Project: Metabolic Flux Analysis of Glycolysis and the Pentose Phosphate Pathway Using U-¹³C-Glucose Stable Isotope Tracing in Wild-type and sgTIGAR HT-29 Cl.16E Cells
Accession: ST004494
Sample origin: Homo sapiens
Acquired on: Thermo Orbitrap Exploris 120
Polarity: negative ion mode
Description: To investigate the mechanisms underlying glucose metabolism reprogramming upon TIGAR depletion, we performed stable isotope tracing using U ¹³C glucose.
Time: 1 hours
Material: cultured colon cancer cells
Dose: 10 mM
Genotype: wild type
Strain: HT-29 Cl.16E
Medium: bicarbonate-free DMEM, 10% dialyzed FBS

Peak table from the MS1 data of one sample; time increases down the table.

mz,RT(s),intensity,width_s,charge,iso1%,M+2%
249.022,247,4.5e5,1,-,-,-
543.015,247,3.3e5,1,-,-,-
521.033,247,2.3e5,1,1,54,-
374.094,247,2.1e5,2,-,-,-
125.007,248,1.2e6,3,-,-,-
235.037,248,7.3e5,1,-,-,-
424.056,248,7.0e5,1,-,-,-
125.005,248,5.9e5,1,-,-,-
286.040,248,5.1e5,1,-,-,-
272.003,248,5.0e5,1,-,-,-
571.052,248,4.7e5,1,-,-,-
210.981,248,4.1e5,1,-,-,-
577.107,248,3.0e5,1,-,-,-
106.981,248,2.6e5,1,-,-,-
81.953,248,2.3e5,1,-,-,-
724.104,248,2.0e5,1,-,-,-
112.052,248,1.2e6,3,-,-,-
215.040,248,9.3e5,1,-,-,-
241.092,248,8.5e5,1,-,-,-
506.058,248,7.4e5,1,-,-,-
588.062,248,6.7e5,1,-,-,-
259.048,248,5.1e5,1,-,-,-
500.004,248,4.6e5,1,-,-,-
735.059,248,2.0e5,1,-,-,-
435.010,248,1.9e6,1,-,-,-
763.022,248,1.6e6,1,-,-,-
484.056,248,1.0e6,1,-,-,-
359.062,248,7.3e5,1,-,-,-
529.123,248,7.0e5,1,-,-,-
353.007,248,6.4e5,1,-,-,-
194.055,248,4.4e5,1,-,-,-
599.016,249,1.8e6,1,-,-,-
851.080,249,1.8e6,1,-,-,-
255.057,249,1.8e6,1,-,-,-
118.970,249,1.6e6,4,-,-,-
845.025,249,1.3e6,1,-,-,-
372.012,249,8.0e5,1,-,-,-
775.132,249,6.5e5,1,-,-,-
334.050,249,1.4e6,2,-,-,-
498.056,249,1.4e6,2,-,-,-
200.973,249,8.5e5,2,-,-,-
857.135,249,7.7e5,1,-,-,-
77.559,249,5.5e5,1,-,-,-
829.078,249,1.9e6,2,-,-,-
580.059,249,1.8e6,2,-,-,-
282.976,249,1.8e6,4,-,-,-
855.000,249,1.8e6,5,-,-,-
373.010,249,1.7e6,6,-,-,-
127.001,249,1.6e6,2,-,-,-
662.062,249,1.5e6,2,-,-,-
744.065,249,1.5e6,2,-,-,-
740.003,249,8.1e5,2,-,-,-
485.003,249,5.2e5,1,-,-,-
1032.096,249,1.2e6,1,-,-,-
911.081,249,1.1e6,2,-,-,-
308.031,249,1.1e6,4,-,-,-
202.074,250,1.3e6,9,-,-,-
88.672,250,1.1e6,11,-,-,-
701.023,250,1.9e6,7,-,-,-
455.014,250,1.4e6,4,-,-,-
714.997,250,1.3e6,3,-,-,-
937.003,250,1.1e6,3,-,-,-
715.073,250,1.5e6,3,-,-,-
203.074,251,1.5e6,6,-,-,-
472.037,251,1.4e6,11,-,-,-
932.528,251,1.3e6,2,-,-,-
447.035,251,8.2e5,3,-,-,-
106.784,251,1.8e6,2,-,-,-
388.021,251,1.0e6,9,-,-,-
964.056,251,9.5e5,3,-,-,-
97.784,251,6.0e5,9,-,-,-
619.019,251,1.8e6,6,-,-,-
76.256,251,8.0e5,6,-,-,-
800.049,251,1.6e6,2,-,-,-
879.546,251,1.3e6,4,-,-,-
269.773,251,6.5e5,5,-,-,-
178.761,251,6.2e5,4,-,-,-
291.007,252,1.6e6,8,-,-,-
552.021,252,8.8e5,8,-,-,-
96.757,252,8.8e5,6,-,-,-
137.759,252,8.3e5,11,-,-,-
106.784,252,1.9e6,1,-,-,-
117.258,252,8.5e5,4,-,-,-
938.082,252,1.7e6,3,-,-,-
634.021,253,9.7e5,4,-,-,-
986.012,253,1.5e6,16,-,-,-
76.256,254,7.5e5,4,-,-,-
1043.552,255,1.3e6,4,-,-,-
973.529,255,1.3e6,9,-,-,-
124.002,255,1.2e6,3,-,-,-
606.982,255,9.6e5,7,-,-,-
158.260,255,5.3e5,3,-,-,-
692.991,256,6.1e5,7,-,-,-
469.051,256,1.6e6,2,-,-,-
891.526,256,1.1e6,2,-,-,-
117.258,256,5.5e5,8,-,-,-
740.003,256,1.9e6,4,-,-,-
1014.531,256,1.4e6,8,-,-,-
288.008,256,8.1e5,3,-,-,-
634.021,256,6.4e5,3,-,-,-
447.035,257,8.6e5,8,-,-,-
974.031,257,1.0e6,4,-,-,-
470.044,257,6.9e5,3,-,-,-
96.757,257,6.8e5,3,-,-,-
921.049,257,8.0e5,2,-,-,-
427.019,257,1.1e6,17,-,-,-
650.013,257,6.4e5,8,-,-,-
70.449,258,1.7e6,5,-,-,-
492.990,258,1.5e6,19,-,-,-
783.025,258,7.8e5,6,-,-,-
879.546,258,8.1e5,1,-,-,-
76.256,258,6.5e5,3,-,-,-
158.260,258,5.7e5,1,-,-,-
178.761,258,4.8e5,6,-,-,-
283.029,259,6.9e5,5,-,-,-
554.007,259,4.7e5,2,-,-,-
209.004,259,3.7e5,2,-,-,-
764.037,259,6.0e5,2,-,-,-
354.021,259,4.7e5,2,-,-,-
387.010,259,1.8e6,5,-,-,-
436.025,259,1.0e6,2,-,-,-
108.012,259,9.5e5,2,-,-,-
682.033,259,8.6e5,2,-,-,-
190.016,259,5.5e5,2,-,-,-
518.028,259,5.8e5,2,-,-,-
891.526,259,5.5e5,5,-,-,-
305.034,260,1.7e6,4,-,-,-
455.014,260,1.0e6,6,-,-,-
403.000,260,6.8e5,12,-,-,-
158.260,260,4.5e5,3,-,-,-
985.510,260,9.6e5,3,-,-,-
91.050,260,4.9e5,18,-,-,-
938.082,260,3.4e5,2,-,-,-
1026.010,260,1.1e6,5,-,-,-
124.002,260,6.6e5,4,-,-,-
241.093,260,4.7e5,3,-,-,-
305.012,260,1.6e6,5,-,-,-
509.022,260,1.6e6,13,-,-,-
591.025,260,8.5e5,11,-,-,-
732.016,260,5.8e5,6,-,-,-
472.004,261,7.1e5,6,-,-,-
716.063,261,5.2e5,4,-,-,-
856.078,261,4.5e5,1,-,-,-
485.003,261,1.5e6,2,-,-,-
658.000,261,1.1e6,6,-,-,-
850.023,261,7.2e5,5,-,-,-
855.000,261,6.5e5,6,-,-,-
387.003,261,4.8e5,3,-,-,-
345.015,261,1.5e6,14,-,-,-
903.507,261,5.8e5,5,-,-,-
977.021,261,5.7e5,2,-,-,-
809.022,261,4.1e5,5,-,-,-
823.008,261,4.0e5,6,-,-,-
387.043,262,1.2e6,4,-,-,-
862.004,262,1.1e6,6,-,-,-
201.025,262,1.0e6,9,-,-,-
895.018,262,7.3e5,6,-,-,-
263.012,262,7.0e5,11,-,-,-
223.013,262,6.7e5,3,-,-,-
575.997,262,5.8e5,4,-,-,-
821.505,262,4.7e5,6,-,-,-
76.256,262,3.6e5,2,-,-,-
731.012,262,1.8e6,15,-,-,-
987.014,262,4.8e5,4,-,-,-
388.021,262,3.7e5,2,-,-,-
780.001,262,8.4e5,4,-,-,-
120.032,262,3.2e5,5,-,-,-
944.007,263,1.0e6,7,-,-,-
636.010,263,5.2e5,9,-,-,-
212.054,263,2.7e5,4,-,-,-
73.029,263,2.5e5,5,-,-,-
1026.512,263,5.8e5,7,-,-,-
937.003,263,3.0e5,3,-,-,-
91.223,263,2.9e5,4,-,-,-
423.112,263,9.4e5,2,-,-,-
862.506,263,6.3e5,4,-,-,-
130.051,263,3.1e5,4,-,-,-
783.026,263,3.1e5,3,-,-,-
135.030,263,3.0e5,4,-,-,-
529.070,263,2.8e5,2,-,-,-
529.038,263,4.0e5,2,-,-,-
905.010,263,3.5e5,4,-,-,-
968.469,263,2.6e5,2,-,-,-
141.013,264,1.7e6,4,-,-,-
996.989,264,7.4e5,4,-,-,-
944.509,264,6.1e5,7,-,-,-
76.256,264,2.9e5,2,-,-,-
691.997,264,2.9e5,2,-,-,-
141.014,264,1.3e6,6,-,-,-
231.049,264,2.7e5,2,-,-,-
832.983,264,8.3e5,8,-,-,-
410.048,264,7.9e5,5,-,-,-
179.056,264,4.3e5,4,-,-,-
1038.492,264,3.6e5,2,-,-,-
140.999,264,2.4e5,2,-,-,-
470.021,264,2.1e5,2,-,-,-
410.987,264,1.6e6,11,-,-,-
914.986,264,7.0e5,3,-,-,-
955.988,264,6.4e5,2,2,72,-
203.074,264,2.2e5,2,-,-,-
